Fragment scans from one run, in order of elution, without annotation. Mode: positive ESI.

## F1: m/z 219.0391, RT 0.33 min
101.012;65, 113.012;19, 119.022;83, 129.007;89, 131.021;24, 137.031;16, 143.021;27, 147.017;100, 149.015;21, 161.032;28

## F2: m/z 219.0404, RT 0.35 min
84.964;16, 101.012;62, 119.022;70, 129.007;70, 131.005;15, 131.023;19, 137.032;24, 143.022;27, 147.017;100, 161.033;26

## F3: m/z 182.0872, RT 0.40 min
91.058;100, 95.053;42, 97.972;12, 105.047;9, 107.053;27, 118.068;7, 119.052;73, 123.048;56, 136.079;81, 147.047;7

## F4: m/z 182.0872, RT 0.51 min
91.059;100, 95.053;41, 105.049;12, 107.053;15, 109.069;6, 118.068;8, 119.053;62, 123.047;53, 136.079;71, 147.047;7

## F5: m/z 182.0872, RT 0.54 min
91.059;100, 95.053;51, 105.049;13, 107.053;19, 109.067;6, 118.069;11, 119.053;72, 123.048;57, 136.079;79, 147.048;11

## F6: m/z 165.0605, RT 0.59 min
77.045;14, 84.964;100, 91.058;22, 94.045;8, 95.053;60, 102.975;12, 105.049;40, 119.053;12, 123.047;16, 142.989;8

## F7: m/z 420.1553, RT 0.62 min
116.072;26, 138.059;36, 144.069;45, 258.099;100

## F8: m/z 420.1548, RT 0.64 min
138.057;7, 144.072;4, 217.119;5, 258.098;17, 420.149;100

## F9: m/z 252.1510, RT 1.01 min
137.049;33, 147.116;7, 167.921;7, 176.044;7, 198.933;17, 213.925;7, 216.943;24, 234.953;100, 235.951;15, 236.954;8

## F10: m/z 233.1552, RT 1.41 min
74.065;27, 158.934;20, 168.927;45, 183.914;24, 186.939;39, 198.932;100, 203.943;24, 216.942;78

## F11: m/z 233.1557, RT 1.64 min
168.929;25, 168.983;19, 198.930;49, 204.949;25, 216.944;100

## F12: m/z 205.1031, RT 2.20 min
118.068;80, 130.069;17, 132.084;23, 142.069;14, 143.075;40, 144.083;46, 146.063;100, 159.095;22, 170.063;18, 174.986;14

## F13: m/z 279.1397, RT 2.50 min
70.070;9, 84.086;11, 116.074;27, 119.054;25, 120.085;10, 136.079;100, 137.080;9, 213.925;9, 234.951;9, 235.953;11

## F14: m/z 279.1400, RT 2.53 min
70.069;7, 84.962;5, 91.059;25, 116.074;28, 119.052;22, 120.082;9, 136.079;100, 137.083;8, 235.952;7, 236.958;9

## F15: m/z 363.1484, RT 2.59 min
86.041;13, 113.074;6, 141.069;6, 176.072;7, 232.107;8, 260.105;26, 278.115;37, 279.120;5, 304.095;100, 305.099;11

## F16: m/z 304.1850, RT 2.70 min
85.033;80, 97.070;24, 100.080;27, 115.079;31, 125.064;100, 143.074;34, 144.105;22, 227.095;36, 245.105;16, 263.908;19

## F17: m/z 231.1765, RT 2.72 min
70.070;17, 72.086;100, 73.091;6, 86.101;42, 116.073;53, 132.105;8, 168.088;7, 185.079;7, 200.946;6

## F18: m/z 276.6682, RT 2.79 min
84.966;12, 136.079;31, 175.123;9, 198.936;13, 216.943;21, 234.953;100, 235.956;15, 236.951;8, 252.964;25, 275.114;8

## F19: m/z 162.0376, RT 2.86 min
89.043;38, 107.053;15, 116.030;6, 116.053;100, 117.059;14, 134.063;32, 144.048;68, 145.055;11, 146.063;8, 148.044;6

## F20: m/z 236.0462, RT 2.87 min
116.053;9, 134.062;16, 144.046;13, 148.044;8, 162.058;100, 163.062;8, 192.037;8, 210.046;18, 220.030;16, 228.057;7

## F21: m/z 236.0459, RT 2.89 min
116.053;12, 134.062;11, 144.047;14, 162.059;100, 163.062;8, 192.037;7, 202.020;8, 210.045;13, 220.030;7, 228.056;7

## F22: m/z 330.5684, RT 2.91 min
162.058;100, 163.061;11, 202.020;9, 210.047;8, 220.031;10, 238.042;13, 254.036;8, 256.052;12, 264.021;17, 282.031;36

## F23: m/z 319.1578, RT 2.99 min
132.046;5, 150.058;6, 151.125;5, 231.080;25, 233.141;13, 259.120;33, 277.132;100, 278.136;10, 284.115;13, 302.127;32

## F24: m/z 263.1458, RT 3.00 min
72.086;18, 103.058;18, 116.075;20, 120.085;100, 121.087;7, 166.088;7, 170.065;5, 177.062;11, 203.048;7, 221.058;9

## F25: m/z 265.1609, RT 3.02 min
72.086;32, 91.058;6, 103.059;7, 110.078;8, 116.073;15, 120.084;100, 121.086;12, 145.033;6, 166.091;9, 234.951;6

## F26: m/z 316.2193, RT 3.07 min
72.086;14, 81.076;11, 102.095;100, 110.075;19, 115.043;23, 123.120;51, 128.110;19, 159.116;49, 170.064;12, 316.215;27

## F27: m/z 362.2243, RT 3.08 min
85.033;46, 95.090;56, 109.105;26, 137.100;72, 139.078;34, 144.105;20, 155.110;27, 165.094;100, 183.106;23, 239.131;86

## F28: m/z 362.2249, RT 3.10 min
85.033;85, 95.090;73, 109.105;31, 137.100;91, 139.079;51, 144.105;28, 155.110;21, 165.094;100, 183.105;32, 239.130;85

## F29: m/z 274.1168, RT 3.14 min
86.101;10, 105.074;29, 110.076;13, 151.076;16, 198.934;20, 216.944;25, 228.039;10, 234.954;100, 246.054;10, 252.963;21

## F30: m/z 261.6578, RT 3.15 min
84.086;13, 103.057;12, 116.078;10, 120.085;100, 121.088;12, 147.116;10, 188.087;10, 214.066;11, 232.073;12, 234.126;12

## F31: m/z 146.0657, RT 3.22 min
91.058;13, 95.054;4, 105.049;7, 117.061;10, 118.068;8, 128.053;100, 129.051;28, 130.048;4, 132.047;9, 146.064;29

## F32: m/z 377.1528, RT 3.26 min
86.103;4, 110.074;6, 120.083;7, 172.090;17, 173.092;4, 200.085;7, 216.079;13, 243.090;100, 244.092;11, 377.148;28

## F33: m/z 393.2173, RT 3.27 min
70.071;21, 110.076;16, 120.085;26, 136.079;19, 159.095;15, 216.092;100, 230.107;15, 240.091;45, 246.098;17, 300.111;50

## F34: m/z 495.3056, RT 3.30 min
112.116;17, 155.121;22, 225.092;20, 350.175;15, 421.212;30, 452.254;31, 466.271;100, 467.272;40, 478.270;40, 479.273;16

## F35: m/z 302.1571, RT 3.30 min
110.076;7, 114.059;9, 115.060;5, 130.068;8, 132.083;36, 142.068;7, 144.085;8, 159.095;100, 160.099;13, 170.063;13

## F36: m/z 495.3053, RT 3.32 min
112.116;25, 129.142;19, 155.121;39, 225.093;29, 350.176;18, 421.213;37, 452.255;31, 466.271;100, 467.273;37, 478.270;42

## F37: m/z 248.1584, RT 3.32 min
84.085;11, 107.053;11, 112.115;16, 113.074;10, 120.060;10, 131.052;10, 155.121;63, 210.070;12, 225.093;100, 226.096;14

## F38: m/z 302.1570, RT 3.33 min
110.074;7, 114.058;6, 115.059;6, 130.069;20, 132.084;44, 144.083;12, 159.095;100, 160.078;6, 160.098;12, 170.064;18

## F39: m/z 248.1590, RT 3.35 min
84.085;19, 91.058;14, 107.052;12, 112.116;29, 113.075;13, 131.053;13, 155.121;66, 210.070;16, 225.094;100, 226.097;14

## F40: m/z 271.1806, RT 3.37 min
84.085;17, 107.053;100, 112.117;38, 150.070;50, 151.075;16, 155.121;64, 163.080;21, 165.093;22, 191.074;29, 206.122;15

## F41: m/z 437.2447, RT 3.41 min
86.100;54, 110.075;94, 120.085;81, 130.089;64, 136.080;100, 148.079;68, 171.119;58, 206.122;94, 228.024;58, 352.159;79

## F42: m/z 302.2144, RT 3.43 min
86.101;100, 102.096;30, 123.121;22, 132.105;15, 143.120;75, 144.124;9, 145.054;14, 202.110;35, 216.125;15, 287.013;10

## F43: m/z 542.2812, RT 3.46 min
187.148;63, 200.094;44, 218.104;61, 236.115;45, 265.158;85, 279.173;72, 295.167;100, 313.177;77, 331.190;52, 458.229;58

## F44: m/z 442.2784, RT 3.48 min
107.053;12, 205.136;17, 206.120;100, 207.124;14, 220.136;7, 276.209;12, 277.194;16, 294.220;11, 425.245;8, 442.272;28

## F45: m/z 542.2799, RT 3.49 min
187.146;50, 218.105;54, 265.157;100, 279.137;43, 279.173;79, 293.151;41, 295.168;88, 313.179;64, 331.188;42, 458.230;46

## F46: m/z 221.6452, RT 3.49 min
72.086;5, 105.048;5, 107.053;100, 108.055;7, 121.068;5, 134.063;4, 144.048;6, 149.062;4, 162.058;31, 206.119;19

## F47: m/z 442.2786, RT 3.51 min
72.086;5, 107.053;12, 205.136;17, 206.120;100, 207.123;14, 220.136;6, 276.209;10, 277.194;15, 294.220;10, 425.246;7

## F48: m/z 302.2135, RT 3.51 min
86.101;100, 120.087;6, 129.105;6, 132.105;6, 143.121;100, 144.123;11, 147.116;5, 171.115;7, 230.931;6, 245.189;5

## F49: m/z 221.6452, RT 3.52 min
107.053;76, 108.057;8, 116.053;6, 134.064;13, 144.048;14, 148.041;5, 162.058;100, 163.062;10, 176.982;8, 206.120;17

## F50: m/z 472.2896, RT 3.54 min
137.063;21, 205.136;14, 206.120;86, 235.147;18, 236.130;100, 237.134;14, 277.194;14, 306.219;16, 307.205;15, 455.256;16

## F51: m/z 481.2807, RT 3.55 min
86.101;21, 115.091;10, 136.079;13, 142.125;11, 187.146;100, 188.149;11, 198.125;12, 215.143;16, 226.121;35, 359.191;11

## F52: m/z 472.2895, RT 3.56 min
137.063;25, 205.137;14, 206.120;88, 207.123;13, 235.147;19, 236.130;100, 237.134;13, 277.193;14, 307.204;14, 455.258;13

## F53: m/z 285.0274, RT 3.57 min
65.044;4, 92.054;63, 93.056;3, 108.049;100, 109.052;3, 110.064;9, 120.060;5, 130.020;10, 132.017;3, 156.014;83

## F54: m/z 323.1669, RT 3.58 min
81.075;3, 96.086;3, 110.074;3, 120.083;3, 124.079;27, 136.079;39, 159.095;3, 164.074;100, 165.077;8, 182.085;17

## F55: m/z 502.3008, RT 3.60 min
137.064;16, 235.146;17, 236.131;100, 237.134;15, 250.146;8, 253.155;7, 306.219;19, 307.205;18, 324.231;12, 485.263;10

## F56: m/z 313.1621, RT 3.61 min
91.058;5, 103.061;6, 110.075;4, 120.084;100, 121.086;6, 177.057;10, 189.026;4, 233.087;4, 269.038;5, 287.047;10

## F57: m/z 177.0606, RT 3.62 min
78.053;11, 89.043;100, 90.047;11, 105.039;8, 106.044;20, 117.037;77, 134.040;49, 145.032;39, 149.064;32, 177.058;20

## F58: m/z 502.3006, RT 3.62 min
137.063;17, 235.146;13, 236.130;100, 237.134;17, 250.146;7, 253.157;6, 306.217;17, 307.203;20, 324.230;12, 485.266;10

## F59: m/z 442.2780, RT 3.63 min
107.053;11, 147.047;93, 148.050;9, 204.104;34, 205.136;9, 206.120;100, 207.123;16, 277.192;34, 294.219;35, 440.256;13

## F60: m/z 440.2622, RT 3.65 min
147.047;88, 148.051;13, 201.058;22, 204.103;37, 206.120;100, 220.134;12, 275.177;13, 277.193;33, 294.219;36, 323.092;17

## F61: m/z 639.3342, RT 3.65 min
263.141;100, 265.156;33, 279.136;32, 293.150;33, 295.167;60, 313.177;60, 323.162;46, 331.187;40, 341.172;31, 470.229;29

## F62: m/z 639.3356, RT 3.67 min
116.074;35, 263.141;100, 265.156;43, 279.135;31, 293.151;32, 295.167;71, 313.177;65, 323.162;51, 331.188;55, 341.173;32

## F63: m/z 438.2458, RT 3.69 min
120.085;16, 147.047;100, 148.052;9, 204.105;62, 206.120;25, 275.177;21, 277.193;10, 292.203;26, 294.218;9, 363.199;11

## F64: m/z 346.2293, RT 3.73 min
85.033;58, 86.102;11, 97.105;20, 110.074;7, 111.119;7, 115.115;7, 139.115;46, 144.105;13, 157.125;17, 241.145;100

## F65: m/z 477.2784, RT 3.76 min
86.102;11, 116.074;37, 120.085;39, 187.146;100, 188.150;12, 215.140;35, 216.146;9, 263.141;34, 264.143;9, 354.228;7

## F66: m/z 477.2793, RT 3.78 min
86.101;6, 116.074;32, 120.084;33, 142.124;5, 187.146;100, 188.149;13, 215.142;28, 216.147;6, 263.141;25, 264.143;7

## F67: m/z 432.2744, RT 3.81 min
86.101;45, 130.090;26, 136.079;100, 147.117;25, 187.110;24, 215.105;26, 216.125;29, 251.106;21, 279.100;46, 378.163;21

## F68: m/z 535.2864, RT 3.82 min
86.100;13, 116.074;32, 120.084;38, 130.089;14, 132.069;40, 225.161;23, 245.152;100, 253.159;13, 263.141;45, 273.145;22

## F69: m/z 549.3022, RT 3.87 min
100.079;16, 116.074;23, 120.085;20, 146.084;100, 159.096;13, 239.179;13, 259.167;75, 260.169;13, 263.142;44, 287.163;44

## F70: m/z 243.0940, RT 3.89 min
130.068;14, 145.078;24, 170.075;27, 172.090;100, 198.068;80, 199.072;10, 200.082;13, 216.080;69, 217.084;10, 243.091;54

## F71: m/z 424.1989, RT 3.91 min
116.075;3, 120.084;7, 124.080;14, 130.068;5, 159.094;6, 180.104;100, 181.107;9, 269.159;3, 303.173;13, 304.177;6

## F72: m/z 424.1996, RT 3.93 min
120.083;8, 124.078;18, 130.070;5, 136.078;4, 159.097;5, 167.073;6, 180.105;100, 181.108;11, 301.124;3, 303.174;10

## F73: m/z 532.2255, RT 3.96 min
86.101;100, 110.073;46, 116.073;68, 120.084;75, 132.067;40, 156.083;53, 159.098;71, 245.155;77, 499.130;42, 529.196;43

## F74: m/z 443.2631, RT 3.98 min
86.101;6, 107.053;13, 120.085;10, 130.125;25, 206.120;100, 207.124;13, 278.176;26, 295.204;39, 296.213;8, 443.262;12

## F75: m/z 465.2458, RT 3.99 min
110.075;39, 147.048;36, 156.079;100, 158.100;34, 315.124;31, 359.124;33, 370.888;58, 388.897;37, 391.190;67, 463.213;64

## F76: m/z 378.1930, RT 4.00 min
110.075;68, 120.085;13, 130.069;37, 132.085;53, 159.095;100, 160.097;16, 170.063;87, 171.066;14, 252.110;24, 303.181;26

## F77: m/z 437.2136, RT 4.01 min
120.085;34, 126.026;30, 129.106;29, 228.019;49, 245.150;26, 246.030;49, 414.125;100, 414.201;28, 422.174;30, 435.233;27

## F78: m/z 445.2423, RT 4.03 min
72.086;6, 137.063;63, 138.066;5, 179.073;11, 250.146;100, 251.149;18, 267.172;72, 268.175;14

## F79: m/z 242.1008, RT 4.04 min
94.045;6, 122.039;20, 137.063;100, 160.995;24, 179.004;38, 197.015;32, 205.088;7, 211.078;7, 215.024;22, 229.089;11

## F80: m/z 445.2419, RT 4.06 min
72.086;8, 137.063;71, 138.066;7, 179.073;15, 249.164;2, 250.146;100, 251.149;19, 267.173;65, 268.175;15

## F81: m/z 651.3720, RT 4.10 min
264.125;62, 282.136;38, 311.177;53, 339.171;43, 341.187;64, 359.198;100, 369.183;49, 377.208;36, 387.193;74, 482.266;37

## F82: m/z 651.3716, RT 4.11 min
264.126;66, 282.136;43, 311.177;53, 339.171;37, 341.189;69, 359.198;100, 369.182;49, 377.209;37, 387.193;70, 482.265;38

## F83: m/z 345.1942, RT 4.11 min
145.106;2, 159.120;3, 172.032;3, 264.133;3, 273.170;100, 274.173;12, 345.191;96

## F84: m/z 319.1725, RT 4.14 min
106.068;7, 134.063;21, 135.071;9, 148.079;100, 149.084;9, 166.089;66, 167.093;7, 176.073;20, 194.084;75, 195.090;8

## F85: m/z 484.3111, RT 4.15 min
86.101;38, 110.075;64, 120.084;48, 156.080;100, 233.168;85, 420.289;45, 438.299;57, 464.319;51, 466.290;83, 467.296;34

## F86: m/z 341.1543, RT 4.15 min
110.074;5, 120.084;7, 130.066;5, 131.074;6, 155.093;4, 203.061;5, 217.074;16, 273.169;100, 341.150;8

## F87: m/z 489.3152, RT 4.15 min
86.101;37, 116.074;28, 120.084;62, 229.157;31, 233.168;100, 234.171;21, 261.163;45, 262.166;15, 263.142;5, 487.350;8

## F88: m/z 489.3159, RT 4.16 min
86.100;41, 116.074;35, 120.083;63, 229.157;40, 230.162;10, 233.167;100, 234.170;26, 261.161;50, 262.164;11, 487.350;11

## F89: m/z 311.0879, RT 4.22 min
92.054;24, 108.048;36, 154.065;12, 155.072;8, 156.015;41, 156.080;100, 157.082;5, 173.061;8, 218.026;8, 245.105;12

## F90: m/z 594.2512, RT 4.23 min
126.025;15, 208.066;21, 335.239;67, 336.241;20, 353.247;15, 460.253;49, 461.257;15, 478.263;100, 479.266;27, 591.260;22

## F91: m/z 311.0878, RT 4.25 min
92.054;25, 108.048;39, 154.064;10, 155.072;7, 156.015;41, 156.080;100, 157.083;6, 173.062;7, 218.026;8, 245.106;11

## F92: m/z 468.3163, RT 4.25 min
110.075;45, 111.080;7, 156.080;100, 157.084;8, 180.104;13, 344.175;27, 345.181;12, 465.200;34, 466.205;17, 466.290;9

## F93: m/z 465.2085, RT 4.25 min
110.075;62, 120.086;9, 130.067;8, 156.081;100, 180.107;19, 285.161;10, 344.175;25, 391.230;11, 463.251;19, 465.202;81

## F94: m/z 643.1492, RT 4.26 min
70.069;2, 86.103;2, 128.075;6, 136.080;5, 263.142;12, 264.146;2, 333.065;100, 334.069;12, 335.060;3, 426.209;3

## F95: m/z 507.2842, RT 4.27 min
85.032;25, 119.088;17, 126.025;37, 144.106;25, 185.135;19, 203.145;22, 221.155;53, 381.278;19, 382.261;100, 383.262;25

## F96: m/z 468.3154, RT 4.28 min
110.075;58, 120.083;11, 156.080;100, 180.105;15, 344.172;18, 345.180;14, 422.302;9, 465.198;20, 466.211;9, 466.290;16

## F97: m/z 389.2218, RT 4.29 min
110.072;5, 116.078;6, 120.083;10, 271.093;6, 317.195;100, 318.197;21, 387.207;7, 389.216;93

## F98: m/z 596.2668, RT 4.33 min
126.025;18, 208.066;14, 227.145;13, 319.244;14, 337.254;50, 338.258;13, 462.268;100, 463.271;31, 464.270;8, 480.279;9

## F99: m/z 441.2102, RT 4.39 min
117.037;5, 145.032;29, 146.038;3, 149.064;3, 177.058;100, 178.061;11, 248.130;3, 265.157;9, 439.170;5

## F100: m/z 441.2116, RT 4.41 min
117.036;7, 145.031;31, 149.060;7, 177.058;100, 178.062;14, 248.131;4, 265.157;7, 266.163;3, 289.160;3, 439.177;6

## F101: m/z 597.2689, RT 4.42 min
126.026;14, 319.243;15, 337.254;47, 343.166;21, 344.173;56, 345.177;48, 462.269;100, 463.272;25, 469.254;19, 594.338;37

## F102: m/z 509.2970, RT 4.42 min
85.032;21, 126.025;41, 144.105;13, 259.192;24, 330.175;12, 343.168;13, 383.290;15, 384.276;83, 385.279;24, 509.290;100

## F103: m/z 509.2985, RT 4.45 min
85.033;34, 126.026;43, 259.192;37, 325.203;19, 330.178;21, 343.167;81, 344.170;21, 351.185;17, 384.274;100, 385.279;52

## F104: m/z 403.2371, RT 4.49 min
110.074;4, 120.085;6, 209.106;5, 331.210;100, 332.213;13, 401.286;3, 403.231;73

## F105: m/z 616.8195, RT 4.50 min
148.007;71, 206.120;58, 207.116;60, 277.191;47, 365.150;52, 454.272;50, 462.269;53, 484.251;96, 502.261;93, 520.269;100

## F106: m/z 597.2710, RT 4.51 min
126.025;19, 319.244;16, 337.255;48, 343.167;18, 344.173;55, 345.177;50, 462.269;100, 463.272;30, 470.261;20, 594.335;28

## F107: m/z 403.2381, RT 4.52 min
273.168;2, 331.211;100, 332.214;18, 333.221;2

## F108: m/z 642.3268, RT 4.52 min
86.101;13, 110.073;10, 159.095;54, 345.146;23, 346.147;9, 500.212;10, 524.244;13, 542.253;100, 543.255;19, 544.258;14

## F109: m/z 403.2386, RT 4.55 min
331.211;100, 332.215;16, 333.216;2

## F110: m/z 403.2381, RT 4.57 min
331.210;100, 332.214;17, 333.217;2

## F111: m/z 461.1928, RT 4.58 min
137.062;100, 323.094;63, 323.130;55, 324.130;61, 336.112;47, 364.143;78, 372.156;58, 373.151;91, 384.156;99, 393.157;53

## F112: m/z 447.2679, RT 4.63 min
131.092;9, 137.064;8, 140.110;13, 145.104;10, 351.190;26, 369.195;14, 375.236;100, 376.237;19, 395.292;8, 445.241;10

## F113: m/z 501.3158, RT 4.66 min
98.099;31, 116.074;20, 217.171;55, 227.145;11, 229.159;13, 245.167;100, 246.169;20, 273.162;50, 274.166;17, 462.263;14

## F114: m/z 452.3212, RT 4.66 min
110.076;100, 137.065;31, 145.106;21, 156.081;78, 159.122;25, 271.208;23, 351.185;25, 369.198;34, 397.317;25, 406.306;37

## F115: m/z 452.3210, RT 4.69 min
110.075;96, 133.106;21, 156.080;100, 159.120;18, 213.168;19, 253.193;26, 397.309;21, 406.307;74, 407.305;20, 408.318;24

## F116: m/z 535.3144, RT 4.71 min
85.033;9, 126.025;33, 135.120;10, 144.105;10, 231.175;10, 249.187;33, 351.221;10, 409.309;17, 410.291;100, 411.294;26

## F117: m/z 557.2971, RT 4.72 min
144.106;8, 148.007;43, 288.197;12, 373.198;16, 396.180;9, 428.210;7, 498.213;22, 536.240;10, 554.246;100, 555.248;43

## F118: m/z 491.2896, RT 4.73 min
287.164;10, 367.127;31, 368.137;11, 369.192;20, 387.184;9, 405.192;14, 419.261;47, 420.263;13, 469.207;10, 491.283;100

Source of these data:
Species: Mus musculus
MS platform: impact
Sample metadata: infection phase: pre; material: feces; latitude and longitude as deposited: 32.84 N, 117.26 W; time: day 0 post-infection; extract: 50% methanol; method: LC-MS C18 positive ESI, maXis Impact; treatment: uninfected control; health: healthy
Tags: Chagas, fecal, Trypanosoma cruzi
